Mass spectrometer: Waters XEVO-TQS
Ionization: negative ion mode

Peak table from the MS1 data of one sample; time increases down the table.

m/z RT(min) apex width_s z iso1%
323.478 6.15 1.1e7 14 - -
322.774 6.15 9.0e6 14 - -
323.542 6.15 5.7e6 16 - -
135.859 6.15 4.5e6 94 - -
323.606 6.15 4.4e6 14 - -
324.118 6.15 2.8e6 16 - -
134.386 6.15 1.7e6 18 - -
316.371 6.15 1.6e6 18 - -
218.850 6.15 1.5e6 104 - -
227.495 6.15 1.5e6 22 - -
62.083 6.19 9.9e6 98 - -
61.827 6.19 9.7e6 84 - -
62.019 6.19 9.4e6 98 - -
322.710 6.19 8.0e6 14 - -
62.211 6.19 7.4e6 104 - -
322.646 6.19 5.9e6 12 - -
62.275 6.19 4.5e6 104 - -
147.194 6.19 4.4e6 82 - -
323.862 6.19 3.3e6 10 - -
323.670 6.19 3.2e6 8 - -
323.798 6.19 2.7e6 8 - -
127.021 6.19 2.7e6 22 - -
322.582 6.19 1.9e6 16 - -
134.450 6.19 1.8e6 22 - -
395.829 6.22 6.0e6 16 - -
396.086 6.22 5.8e6 16 - -
395.765 6.22 5.3e6 16 - -
395.893 6.22 5.3e6 16 - -
396.342 6.22 5.1e6 12 - -
396.406 6.22 4.1e6 16 - -
396.470 6.22 3.9e6 16 - -
147.322 6.22 3.3e6 16 - -
324.054 6.22 3.1e6 12 - -
324.374 6.22 2.9e6 12 - -
379.439 6.22 2.9e6 18 - -
324.182 6.22 2.7e6 10 - -
316.947 6.22 2.7e6 31 - -
316.499 6.22 1.9e6 27 - -
318.996 6.22 1.5e6 27 - -
313.874 6.25 1.0e7 8 - -
310.480 6.25 1.0e7 12 - -
314.066 6.25 1.0e7 18 - -
314.322 6.25 9.8e6 16 - -
183.375 6.25 9.3e6 29 - -
314.130 6.25 8.4e6 12 - -
378.926 6.25 4.6e6 12 - -
378.990 6.25 4.3e6 14 - -
379.247 6.25 4.1e6 14 - -
183.439 6.25 3.8e6 35 - -
324.246 6.25 3.7e6 16 - -
323.990 6.25 2.8e6 14 - -
351.010 6.25 2.2e6 12 - -
645.711 6.29 1.1e7 8 - -
646.031 6.29 1.1e7 8 - -
313.745 6.29 1.1e7 12 - -
645.967 6.29 1.1e7 8 - -
646.223 6.29 1.1e7 8 - -
314.386 6.29 9.7e6 8 - -
646.159 6.29 9.2e6 8 - -
313.809 6.29 9.2e6 14 - -
645.903 6.29 9.0e6 8 - -
112.997 6.29 8.9e6 45 - -
646.351 6.29 8.5e6 12 - -
647.055 6.29 8.5e6 8 - -
113.189 6.29 8.2e6 43 - -
112.804 6.29 7.9e6 53 - -
644.750 6.29 7.8e6 10 - -
646.543 6.29 7.2e6 8 - -
112.612 6.29 7.1e6 41 - -
646.607 6.29 6.6e6 8 - -
647.119 6.29 6.5e6 8 - -
182.414 6.29 6.0e6 41 - -
647.183 6.29 5.6e6 8 - -
646.799 6.29 5.3e6 12 - -
379.054 6.29 5.3e6 12 - -
646.991 6.29 5.1e6 8 - -
646.863 6.29 5.0e6 8 - -
379.118 6.29 4.5e6 12 - -
378.862 6.29 4.4e6 12 - -
379.311 6.29 4.2e6 12 - -
379.375 6.29 3.6e6 12 - -
378.734 6.29 3.5e6 10 - -
351.074 6.29 3.4e6 8 - -
647.311 6.29 3.4e6 14 - -
228.967 6.29 2.3e6 12 - -
228.839 6.29 2.2e6 35 - -
350.882 6.29 2.0e6 10 - -
212.639 6.29 1.9e6 16 - -
229.096 6.29 1.8e6 16 - -
113.061 6.32 8.6e6 47 - -
396.022 6.32 6.4e6 12 - -
395.958 6.32 5.9e6 16 - -
396.150 6.32 5.7e6 18 - -
112.548 6.32 5.3e6 61 - -
396.278 6.32 5.3e6 16 - -
396.214 6.32 4.9e6 20 - -
379.182 6.32 3.7e6 12 - -
135.474 6.32 2.7e6 63 - -
396.534 6.32 2.6e6 12 - -
316.563 6.32 2.2e6 49 - -
